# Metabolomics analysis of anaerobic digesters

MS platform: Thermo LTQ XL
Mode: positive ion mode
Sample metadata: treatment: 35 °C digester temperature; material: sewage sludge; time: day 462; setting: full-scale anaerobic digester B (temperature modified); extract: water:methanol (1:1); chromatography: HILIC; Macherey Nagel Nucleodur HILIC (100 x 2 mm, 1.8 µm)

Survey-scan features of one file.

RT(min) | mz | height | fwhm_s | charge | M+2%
22.19 | 123.091 | 4.2e5 | 14 | - | -
22.19 | 165.107 | 1.9e4 | 28 | - | -
22.19 | 325.073 | 1.5e4 | 6 | - | -
22.25 | 81.988 | 2.7e4 | 24 | - | -
22.27 | 118.086 | 7.5e4 | 66 | - | -
22.28 | 164.118 | 1.8e4 | 13 | - | -
22.30 | 59.059 | 1.9e4 | 5 | - | -
22.30 | 59.059 | 1.3e4 | 7 | - | -
22.30 | 356.352 | 7.7e3 | 11 | - | -
22.31 | 124.095 | 1.1e4 | 19 | - | -
22.31 | 164.124 | 1.0e4 | 27 | - | -
22.31 | 164.125 | 9.2e3 | 23 | - | -
22.31 | 384.082 | 8.3e3 | 9 | - | -
22.33 | 95.024 | 8.0e3 | 22 | - | -
22.36 | 117.113 | 5.3e4 | 20 | - | -
22.36 | 286.120 | 1.6e4 | 22 | - | -
22.36 | 204.995 | 9.9e3 | 6 | - | -
22.37 | 224.128 | 1.0e4 | 37 | - | -
22.39 | 123.091 | 3.6e5 | 4 | - | -
22.39 | 172.152 | 8.4e3 | 14 | - | -
22.40 | 164.080 | 1.6e4 | 23 | - | -
22.40 | 81.044 | 1.0e4 | 14 | - | -
22.42 | 140.001 | 9.4e4 | 62 | - | -
22.42 | 96.921 | 9.3e3 | 28 | - | -
22.43 | 164.140 | 1.6e4 | 18 | - | -
22.45 | 382.028 | 8.5e3 | 76 | - | -
22.46 | 123.091 | 4.3e5 | 11 | - | -
22.46 | 391.224 | 8.4e3 | 16 | - | -
22.49 | 406.202 | 1.5e4 | 8 | - | -
22.49 | 77.071 | 1.4e4 | 18 | - | -
22.51 | 104.992 | 7.5e3 | 16 | - | -
22.52 | 123.091 | 3.4e5 | 7 | - | -
22.52 | 81.988 | 2.9e4 | 9 | - | -
22.56 | 112.896 | 2.3e4 | 26 | - | -
22.56 | 326.066 | 8.5e3 | 32 | - | -
22.57 | 124.095 | 1.1e4 | 5 | - | -
22.59 | 146.093 | 2.3e4 | 5 | - | -
22.59 | 120.966 | 1.1e4 | 9 | - | -
22.60 | 222.163 | 1.4e4 | 26 | - | -
22.62 | 60.044 | 4.1e5 | 3 | - | -
22.62 | 114.091 | 1.5e4 | 10 | - | -
22.62 | 166.114 | 1.3e4 | 15 | - | -
22.63 | 60.044 | 4.2e5 | 16 | - | -
22.63 | 286.106 | 1.3e4 | 47 | - | -
22.65 | 123.091 | 4.1e5 | 14 | - | -
22.65 | 287.117 | 9.5e4 | 54 | - | -
22.65 | 326.068 | 9.2e3 | 15 | - | -
22.65 | 328.320 | 8.3e3 | 10 | - | -
22.66 | 165.109 | 2.4e5 | 15 | - | -
22.66 | 64.015 | 2.0e5 | 27 | - | -
22.66 | 455.348 | 1.3e4 | 9 | - | -
22.66 | 330.336 | 1.2e4 | 45 | - | -
22.69 | 192.141 | 3.3e4 | 28 | - | -
22.69 | 268.097 | 1.7e4 | 25 | - | -
22.69 | 164.122 | 9.4e3 | 5 | - | -
22.69 | 138.938 | 7.6e3 | 5 | - | -
22.71 | 178.125 | 1.4e4 | 9 | - | -
22.72 | 325.072 | 1.2e4 | 13 | - | -
22.72 | 195.122 | 1.0e4 | 23 | - | -
22.72 | 164.140 | 1.0e4 | 9 | - | -
22.74 | 286.108 | 1.1e4 | 16 | - | -
22.75 | 325.073 | 1.3e4 | 15 | - | -
22.80 | 124.095 | 9.4e3 | 8 | - | -
22.80 | 164.094 | 8.0e3 | 14 | - | -
22.81 | 146.094 | 1.3e4 | 9 | - | -
22.81 | 286.121 | 1.3e4 | 23 | - | -
22.81 | 124.086 | 8.5e3 | 15 | - | -
22.81 | 166.116 | 7.6e3 | 24 | - | -
22.83 | 164.106 | 5.9e4 | 14 | - | -
22.83 | 164.106 | 5.6e4 | 17 | - | -
22.84 | 302.305 | 1.3e4 | 29 | - | -
22.84 | 288.117 | 1.2e4 | 49 | - | -
22.84 | 268.103 | 1.1e4 | 22 | - | -
22.86 | 165.109 | 2.5e5 | 5 | - | -
22.86 | 200.023 | 1.8e5 | 38 | - | -
22.86 | 82.052 | 7.8e3 | 24 | - | -
22.87 | 118.086 | 1.0e5 | 28 | - | -
22.87 | 611.354 | 7.5e3 | 15 | - | -
22.89 | 247.209 | 9.4e3 | 26 | - | -
22.89 | 267.172 | 9.3e3 | 14 | - | -
22.90 | 60.044 | 3.9e5 | 9 | - | -
22.90 | 164.127 | 8.3e3 | 7 | - | -
22.92 | 165.109 | 2.6e5 | 10 | - | -
22.92 | 176.139 | 6.5e4 | 83 | 1 | -
22.92 | 83.060 | 1.3e4 | 14 | - | -
22.93 | 123.091 | 3.5e5 | 7 | - | -
22.93 | 153.090 | 3.6e4 | 36 | - | -
22.93 | 194.117 | 8.1e3 | 6 | - | -
22.98 | 60.044 | 3.9e5 | 5 | - | -
22.98 | 167.110 | 1.1e4 | 24 | - | -
22.98 | 124.086 | 1.0e4 | 32 | - | -
22.98 | 164.124 | 8.3e3 | 13 | - | -
22.99 | 81.044 | 9.9e3 | 29 | - | -
23.01 | 123.091 | 3.8e5 | 16 | - | -
23.02 | 95.060 | 8.5e3 | 49 | - | -
23.04 | 325.072 | 1.0e4 | 6 | - | -
23.04 | 326.067 | 7.8e3 | 17 | - | -
23.05 | 104.992 | 8.8e3 | 15 | - | -
23.07 | 165.109 | 2.7e5 | 5 | - | -
23.07 | 164.106 | 8.0e4 | 5 | - | -
